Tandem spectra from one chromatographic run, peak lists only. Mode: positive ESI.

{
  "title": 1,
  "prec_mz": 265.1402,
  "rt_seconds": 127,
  "mass_to_charge": [70.0321, 72.0475, 84.9969, 86.0000, 103.0251, 105.0050, 116.0433, 120.0537, 121.0567, 144.0777, 166.0644, 207.0455],
  "int": [38, 235, 789, 32, 102, 206, 95, 1000, 78, 88, 77, 103]
}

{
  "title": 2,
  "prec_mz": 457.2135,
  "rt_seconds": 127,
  "mass_to_charge": [86.0645, 107.0200, 110.0426, 116.0437, 121.0378, 136.0503, 137.0541, 138.0307, 144.0401, 148.0527, 157.1106, 164.0838, 187.0557, 210.0936, 212.1093, 213.1053, 214.0686, 215.1221, 218.0648, 230.1218, 244.0825, 246.0953, 258.1191, 260.1115, 262.0928, 280.1053, 281.1075, 295.1520, 297.1308, 327.1620, 373.1673, 374.1711, 375.1748, 403.1797, 421.1890, 422.1927],
  "int": [149, 84, 72, 80, 117, 586, 82, 119, 67, 93, 65, 82, 219, 173, 120, 64, 265, 73, 69, 83, 70, 67, 90, 68, 89, 469, 77, 82, 84, 96, 1000, 218, 70, 210, 317, 89]
}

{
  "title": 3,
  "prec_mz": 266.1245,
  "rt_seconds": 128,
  "mass_to_charge": [72.0471, 84.0494, 84.9968, 86.0007, 103.0251, 105.0048, 120.0536, 121.0572, 123.0175, 136.0359, 144.0771, 166.0638, 207.0460, 266.1253],
  "int": [135, 33, 1000, 38, 36, 268, 322, 63, 47, 50, 82, 58, 103, 59]
}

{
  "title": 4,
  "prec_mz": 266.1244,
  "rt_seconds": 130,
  "mass_to_charge": [84.9968, 86.0005, 105.0045, 120.0534, 121.0567, 123.0168, 144.0777, 207.0463, 266.1224],
  "int": [1000, 50, 274, 127, 48, 56, 95, 96, 80]
}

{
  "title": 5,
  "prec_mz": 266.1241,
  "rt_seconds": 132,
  "mass_to_charge": [84.9968, 86.0003, 105.0044, 120.0536, 121.0571, 123.0174, 144.0767, 207.0473, 266.1245],
  "int": [1000, 33, 234, 78, 39, 58, 78, 119, 69]
}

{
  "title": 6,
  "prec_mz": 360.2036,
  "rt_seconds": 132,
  "mass_to_charge": [70.0309, 72.0466, 83.0273, 84.0130, 84.0481, 86.0650, 102.0253, 110.0420, 116.0424, 120.0535, 129.0387, 129.0766, 132.0564, 132.0749, 136.0496, 138.0652, 143.0938, 155.0943, 156.0523, 156.0787, 159.0685, 164.0841, 167.0642, 170.0379, 170.0958, 175.0975, 182.1078, 183.0924, 184.0940, 194.0977, 197.1100, 200.1188, 201.1044, 212.1091, 215.1210, 230.1195],
  "int": [236, 307, 109, 250, 107, 524, 147, 260, 157, 197, 115, 403, 112, 229, 207, 324, 99, 104, 111, 184, 196, 107, 100, 103, 97, 161, 477, 1000, 114, 131, 167, 289, 667, 134, 223, 99]
}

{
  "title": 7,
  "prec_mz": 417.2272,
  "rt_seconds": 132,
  "mass_to_charge": [70.0310, 72.0478, 84.0129, 86.0649, 110.0428, 116.0425, 120.0537, 127.0604, 129.0761, 136.0507, 143.0931, 155.0573, 156.0519, 157.0739, 159.0675, 162.0552, 166.0648, 169.1117, 171.0902, 171.1263, 173.1072, 175.0960, 183.0921, 185.0749, 185.1440, 186.0686, 187.0870, 189.1031, 194.1014, 197.1086, 199.1609, 201.1026, 203.0832, 219.1171, 229.1007, 230.1176],
  "int": [234, 263, 225, 1000, 542, 365, 174, 157, 329, 328, 175, 142, 169, 261, 395, 160, 136, 352, 264, 185, 408, 137, 236, 180, 184, 167, 250, 170, 138, 285, 162, 562, 271, 197, 211, 152]
}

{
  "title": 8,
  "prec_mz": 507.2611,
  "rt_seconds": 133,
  "mass_to_charge": [70.0316, 86.0650, 110.0431, 116.0431, 120.0519, 126.0288, 136.0500, 164.0849, 193.0415, 201.1035, 212.1117, 213.0691, 213.1059, 215.1202, 216.1061, 223.0548, 230.1219, 231.0804, 241.0659, 247.0919, 263.1248, 264.1198, 265.1049, 267.1527, 277.1779, 279.1219, 295.1181, 306.1332, 311.1481, 312.1436, 313.1249, 322.1290, 326.1592, 423.2160, 424.2310, 453.2315],
  "int": [234, 638, 305, 512, 376, 236, 508, 327, 414, 389, 526, 308, 605, 264, 243, 244, 1000, 295, 287, 301, 309, 402, 399, 243, 458, 331, 298, 291, 289, 366, 251, 246, 242, 563, 293, 280]
}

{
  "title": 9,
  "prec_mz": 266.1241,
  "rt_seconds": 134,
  "mass_to_charge": [84.0487, 84.9968, 86.0005, 86.0652, 103.0261, 105.0046, 110.0433, 116.0429, 120.0538, 121.0572, 123.0170, 136.0401, 144.0767, 207.0458, 266.1233],
  "int": [46, 1000, 31, 31, 32, 298, 69, 57, 261, 153, 34, 40, 110, 83, 88]
}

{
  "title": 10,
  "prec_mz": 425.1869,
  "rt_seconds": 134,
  "mass_to_charge": [70.0316, 86.0653, 110.0423, 116.0426, 120.0538, 129.0759, 132.0545, 136.0503, 150.0668, 156.0561, 162.0685, 164.0842, 197.1098, 198.0727, 213.1050, 215.1210, 216.1061, 228.0845, 230.1207, 242.0858, 244.0821, 246.0971, 247.0988, 263.1251, 264.1084, 265.1112, 310.1646, 341.1391, 342.1437, 343.1541, 371.1512, 373.1640, 389.1620, 390.1634, 391.1742, 407.1756],
  "int": [164, 173, 206, 357, 309, 78, 101, 140, 188, 126, 90, 84, 125, 198, 288, 89, 164, 104, 113, 85, 109, 206, 84, 179, 1000, 183, 80, 741, 193, 265, 96, 90, 577, 135, 82, 89]
}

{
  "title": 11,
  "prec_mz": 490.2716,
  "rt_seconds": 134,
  "mass_to_charge": [86.0654, 110.0416, 116.0434, 120.0541, 129.0763, 136.0506, 150.0670, 171.0903, 187.0533, 198.0746, 198.0916, 199.1612, 201.1033, 212.1101, 214.0684, 215.1208, 216.1054, 230.1212, 244.0820, 245.1706, 246.0953, 248.1332, 263.1610, 264.1081, 280.1049, 291.1576, 293.1729, 311.1848, 329.1393, 329.1964, 339.1811, 406.2267, 407.1526, 408.1564, 437.1635, 455.1758],
  "int": [468, 120, 175, 340, 143, 430, 124, 157, 119, 298, 448, 147, 120, 230, 178, 240, 302, 835, 124, 293, 138, 287, 518, 245, 350, 246, 128, 494, 138, 134, 146, 167, 1000, 280, 165, 319]
}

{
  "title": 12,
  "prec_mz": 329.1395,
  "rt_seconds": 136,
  "mass_to_charge": [70.0303, 72.0479, 84.0127, 84.0495, 86.0651, 91.0241, 103.0246, 110.0431, 112.0590, 116.0428, 119.0215, 120.0536, 121.0569, 128.0800, 129.0751, 132.0554, 136.0504, 137.0541, 146.0366, 156.0537, 158.0687, 165.0329, 173.1076, 175.0975, 183.1282, 185.1442, 187.1238, 194.0975, 215.1198, 229.1371, 230.1217, 245.1699, 264.1068, 288.1897],
  "int": [85, 43, 46, 36, 213, 74, 86, 214, 33, 75, 108, 1000, 55, 42, 89, 36, 634, 46, 42, 37, 31, 54, 138, 92, 41, 35, 33, 32, 34, 32, 58, 36, 35, 32]
}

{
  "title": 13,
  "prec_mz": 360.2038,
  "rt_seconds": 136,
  "mass_to_charge": [70.0309, 72.0465, 84.0120, 84.0497, 86.0649, 102.0255, 110.0430, 116.0431, 120.0543, 127.0098, 127.0599, 129.0760, 132.0751, 136.0507, 138.0668, 155.0579, 155.0958, 156.0547, 156.0790, 158.0697, 159.0685, 175.0966, 182.1074, 183.0921, 184.0945, 185.0787, 197.1087, 201.1036, 202.1069, 207.0955, 211.0914, 215.1203, 216.1068, 229.1023, 230.1225, 231.1546],
  "int": [191, 257, 201, 149, 649, 308, 388, 154, 246, 84, 136, 284, 199, 147, 186, 72, 86, 124, 214, 94, 78, 147, 93, 1000, 137, 107, 183, 865, 97, 71, 91, 94, 71, 73, 162, 82]
}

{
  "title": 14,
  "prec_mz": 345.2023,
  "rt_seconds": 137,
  "mass_to_charge": [70.0318, 72.0472, 84.0498, 86.0656, 87.0240, 88.0080, 99.0619, 109.9951, 110.0432, 116.0433, 120.0534, 124.0487, 127.0604, 129.0771, 132.0753, 136.0510, 141.0780, 142.0619, 152.0476, 155.0952, 156.0536, 156.0782, 157.0764, 158.0681, 169.0756, 175.0979, 183.0913, 185.0753, 186.1030, 187.0880, 201.1039, 202.1069, 248.1151, 269.1370, 311.1492, 329.1008],
  "int": [131, 263, 71, 450, 89, 81, 73, 84, 278, 88, 127, 99, 473, 126, 170, 108, 782, 234, 329, 70, 106, 89, 98, 73, 492, 87, 111, 80, 1000, 452, 322, 79, 69, 77, 115, 138]
}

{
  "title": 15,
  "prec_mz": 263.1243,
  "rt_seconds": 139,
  "mass_to_charge": [70.0313, 103.0251, 116.0431, 120.0537, 121.0570],
  "int": [67, 136, 247, 1000, 75]
}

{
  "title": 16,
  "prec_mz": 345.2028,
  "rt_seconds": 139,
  "mass_to_charge": [70.0309, 72.0469, 84.0119, 84.0485, 86.0648, 88.0086, 97.9935, 110.0429, 112.0586, 116.0420, 120.0539, 124.0486, 127.0609, 129.0762, 130.0606, 132.0768, 136.0502, 141.0778, 142.0618, 152.0477, 156.0529, 156.0793, 157.0771, 166.0645, 169.0753, 170.0777, 175.0982, 183.0927, 185.0809, 186.1030, 187.0872, 198.0566, 201.1042, 212.1088, 230.1224, 329.1030],
  "int": [242, 409, 110, 159, 775, 100, 159, 348, 149, 151, 229, 116, 613, 186, 174, 269, 182, 1000, 405, 331, 221, 268, 128, 109, 572, 102, 212, 190, 119, 886, 785, 114, 657, 119, 142, 221]
}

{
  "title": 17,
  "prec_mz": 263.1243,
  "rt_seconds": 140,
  "mass_to_charge": [70.0310, 103.0253, 110.0426, 116.0433, 120.0536, 121.0561],
  "int": [67, 118, 34, 233, 1000, 69]
}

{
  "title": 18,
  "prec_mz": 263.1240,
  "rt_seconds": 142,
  "mass_to_charge": [70.0314, 103.0247, 116.0428, 120.0537, 121.0573],
  "int": [64, 111, 226, 1000, 78]
}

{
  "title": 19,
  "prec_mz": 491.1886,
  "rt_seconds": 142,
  "mass_to_charge": [86.0651, 116.0433, 120.0537, 136.0503, 164.0843, 187.0550, 198.0931, 212.1101, 214.0688, 215.1210, 216.1050, 230.1213, 244.0804, 245.1699, 247.0924, 248.1332, 263.1606, 280.1035, 291.1569, 293.1008, 311.1853, 340.1176, 350.1025, 368.1142, 370.1311, 386.1263, 396.1111, 406.2252, 407.1540, 408.1560, 414.1225, 415.1244, 454.2486, 455.1700, 473.1732, 474.1784],
  "int": [698, 225, 212, 589, 205, 199, 347, 301, 284, 376, 629, 1000, 240, 450, 642, 307, 587, 416, 357, 608, 385, 220, 297, 233, 599, 206, 205, 260, 814, 225, 917, 219, 207, 420, 634, 178]
}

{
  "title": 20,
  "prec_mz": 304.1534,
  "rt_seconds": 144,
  "mass_to_charge": [72.0476, 86.0654, 110.0429, 116.0433, 120.0530, 130.0387, 132.0548, 133.0589, 142.0408, 144.0562, 145.0604, 146.0358, 157.1099, 159.0687, 160.0536, 160.0714, 170.0383, 188.0506, 189.0536, 287.1261],
  "int": [64, 120, 56, 35, 30, 192, 394, 41, 73, 353, 38, 138, 43, 1000, 42, 87, 213, 373, 40, 45]
}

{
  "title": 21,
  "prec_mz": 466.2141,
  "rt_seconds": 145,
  "mass_to_charge": [86.0649, 110.0426, 120.0541, 129.0766, 130.0386, 136.0507, 144.0561, 150.0676, 156.0563, 159.0686, 164.0845, 170.0385, 180.0813, 182.0964, 187.0437, 188.0504, 198.0935, 205.0785, 210.0724, 216.1048, 217.1082, 221.1120, 225.1059, 230.1213, 240.0858, 258.0968, 283.0945, 287.1251, 303.1223, 304.1528, 382.1675, 383.1705, 412.1794, 430.1904, 431.1910, 448.2041],
  "int": [136, 180, 154, 94, 181, 89, 169, 534, 136, 114, 90, 89, 183, 215, 97, 411, 308, 242, 215, 1000, 123, 107, 116, 171, 194, 281, 167, 148, 100, 96, 948, 271, 247, 396, 125, 87]
}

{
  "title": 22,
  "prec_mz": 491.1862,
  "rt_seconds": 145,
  "mass_to_charge": [70.0306, 86.0650, 110.0427, 116.0429, 120.0535, 129.0768, 136.0504, 150.0679, 156.0532, 157.1108, 164.0849, 173.1069, 187.0873, 198.0930, 201.1041, 212.1100, 213.1050, 215.1211, 216.1056, 217.1045, 226.1009, 230.1212, 231.1270, 234.1152, 243.1188, 245.1696, 248.1331, 263.1608, 280.1055, 291.1570, 309.1707, 311.1847, 406.2263, 407.1516, 436.2371, 454.2498],
  "int": [213, 601, 188, 236, 338, 222, 395, 167, 158, 131, 236, 132, 171, 282, 287, 405, 274, 451, 855, 184, 176, 1000, 161, 174, 148, 350, 204, 393, 139, 241, 142, 324, 571, 164, 198, 491]
}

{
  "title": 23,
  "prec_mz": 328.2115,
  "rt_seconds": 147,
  "mass_to_charge": [70.0309, 72.0472, 84.0491, 86.0651, 91.0230, 103.0265, 110.0424, 112.0574, 116.0424, 119.0226, 120.0538, 126.0277, 129.0765, 130.0377, 130.0599, 132.0552, 136.0504, 137.0532, 150.0676, 156.0525, 156.9825, 164.0723, 166.0638, 167.0698, 169.1118, 175.0972, 183.1277, 185.0160, 185.1439, 197.1089, 211.1275, 213.0784, 215.1210, 216.1213, 229.1380, 235.1023],
  "int": [248, 110, 73, 414, 160, 43, 260, 60, 61, 125, 248, 44, 61, 41, 47, 52, 1000, 89, 51, 114, 65, 69, 63, 40, 241, 78, 143, 75, 102, 51, 57, 47, 642, 63, 263, 47]
}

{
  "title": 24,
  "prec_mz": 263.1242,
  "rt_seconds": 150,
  "mass_to_charge": [70.0316, 86.0664, 103.0260, 110.0424, 116.0433, 120.0538, 121.0579, 129.0749, 136.0510, 170.0380],
  "int": [57, 41, 103, 60, 244, 1000, 61, 34, 40, 31]
}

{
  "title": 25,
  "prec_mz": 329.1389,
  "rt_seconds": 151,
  "mass_to_charge": [70.0313, 72.0484, 84.0492, 86.0651, 91.0236, 110.0433, 119.0218, 120.0538, 129.0767, 130.0240, 136.0504, 137.0535, 146.0368, 156.9819, 166.0647, 169.1118, 170.1149, 183.1282, 185.0160, 185.1445, 197.1092, 215.1219, 229.1383],
  "int": [117, 50, 30, 149, 129, 114, 170, 161, 44, 33, 1000, 70, 45, 111, 39, 201, 33, 40, 162, 52, 31, 94, 34]
}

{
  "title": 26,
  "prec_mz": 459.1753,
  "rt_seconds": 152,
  "mass_to_charge": [70.0316, 86.0653, 110.0433, 116.0431, 120.0538, 129.0766, 136.0504, 141.0772, 143.0938, 147.0532, 155.0585, 156.0535, 164.0856, 169.1117, 173.1078, 175.0977, 183.1288, 185.0739, 185.1453, 187.0871, 187.1240, 197.1093, 198.0716, 199.1609, 200.1203, 201.1047, 211.1259, 212.1112, 215.1203, 227.1585, 229.1007, 230.1210, 243.1173, 246.1276, 264.1091, 375.1300],
  "int": [328, 1000, 681, 227, 476, 327, 221, 157, 177, 154, 167, 369, 164, 283, 251, 157, 346, 167, 203, 253, 347, 408, 166, 314, 145, 316, 160, 145, 361, 173, 237, 235, 158, 150, 200, 358]
}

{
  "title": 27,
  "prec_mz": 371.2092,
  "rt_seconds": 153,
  "mass_to_charge": [70.0312, 84.0129, 84.0487, 86.0648, 110.0430, 116.0436, 120.0530, 129.0393, 129.0761, 130.0388, 132.0759, 135.0551, 136.0504, 138.0307, 140.0823, 143.0937, 156.0505, 159.0694, 159.0908, 164.0851, 165.0875, 168.0808, 170.0393, 171.0910, 175.0975, 187.0872, 188.0502, 194.0976, 196.1146, 197.1106, 210.0937, 212.1098, 213.1087, 215.1215, 230.1196, 323.1850],
  "int": [158, 112, 128, 729, 421, 99, 156, 118, 219, 122, 159, 177, 233, 114, 106, 321, 165, 326, 139, 1000, 169, 177, 170, 141, 142, 146, 101, 180, 201, 124, 225, 465, 109, 97, 161, 470]
}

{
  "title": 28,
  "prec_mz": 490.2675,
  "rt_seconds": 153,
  "mass_to_charge": [70.0314, 86.0650, 102.0255, 110.0424, 120.0540, 129.0761, 136.0509, 143.0936, 150.0674, 157.1104, 164.0847, 171.0910, 183.0929, 185.1446, 194.0986, 196.1134, 197.1099, 198.0931, 201.1046, 212.1101, 213.1063, 215.1207, 216.1055, 230.1218, 231.1258, 243.1183, 248.1348, 263.1609, 291.1582, 293.1739, 309.1691, 311.1841, 406.2272, 408.2415, 438.2534, 454.2500],
  "int": [108, 463, 114, 159, 186, 151, 130, 131, 149, 169, 191, 104, 141, 171, 156, 135, 156, 254, 266, 278, 143, 301, 335, 1000, 111, 162, 154, 383, 179, 162, 99, 244, 252, 237, 166, 181]
}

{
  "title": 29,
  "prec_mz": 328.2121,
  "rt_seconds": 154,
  "mass_to_charge": [70.0315, 72.0469, 84.0490, 86.0653, 98.0294, 103.0249, 110.0430, 112.0593, 116.0430, 119.0228, 120.0540, 129.0762, 130.0390, 132.0548, 132.0741, 136.0505, 141.0770, 155.0587, 156.0531, 158.0706, 167.0959, 169.1123, 170.0388, 171.1275, 175.0999, 183.1290, 185.0172, 185.1435, 195.0946, 197.1097, 211.1287, 215.1213, 216.1232, 217.1354, 231.1550, 235.1030],
  "int": [501, 213, 135, 777, 48, 50, 395, 83, 75, 52, 271, 214, 102, 52, 51, 258, 47, 64, 121, 49, 47, 364, 72, 226, 75, 111, 56, 240, 48, 68, 53, 1000, 102, 99, 102, 49]
}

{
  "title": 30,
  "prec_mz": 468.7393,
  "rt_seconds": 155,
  "mass_to_charge": [70.0312, 72.0473, 86.0655, 110.0431, 116.0431, 120.0528, 127.0616, 129.0765, 136.0508, 147.0523, 148.0378, 155.0582, 156.0543, 169.1096, 173.1069, 175.0979, 183.1287, 185.0750, 185.1453, 187.0871, 199.1613, 201.1038, 207.0947, 211.1259, 213.1045, 213.1395, 227.0861, 227.1594, 229.1379, 230.1219, 254.1369, 261.1286, 269.1461, 359.1945, 426.7164, 466.2566],
  "int": [359, 201, 797, 607, 390, 758, 190, 390, 348, 235, 177, 174, 392, 171, 263, 330, 1000, 186, 259, 210, 677, 223, 208, 744, 363, 226, 528, 325, 260, 310, 182, 543, 280, 172, 347, 417]
}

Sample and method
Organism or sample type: Amanita silvicola
MS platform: impact HD
Setting: wild collected, mushroom festival, rural
Material: mushroom fruiting body tissue
Extract: methanol
Data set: Mount Pisgah Mushrooms 2019 Samples
Keywords: Mushrooms, Mount Pisgah
Repository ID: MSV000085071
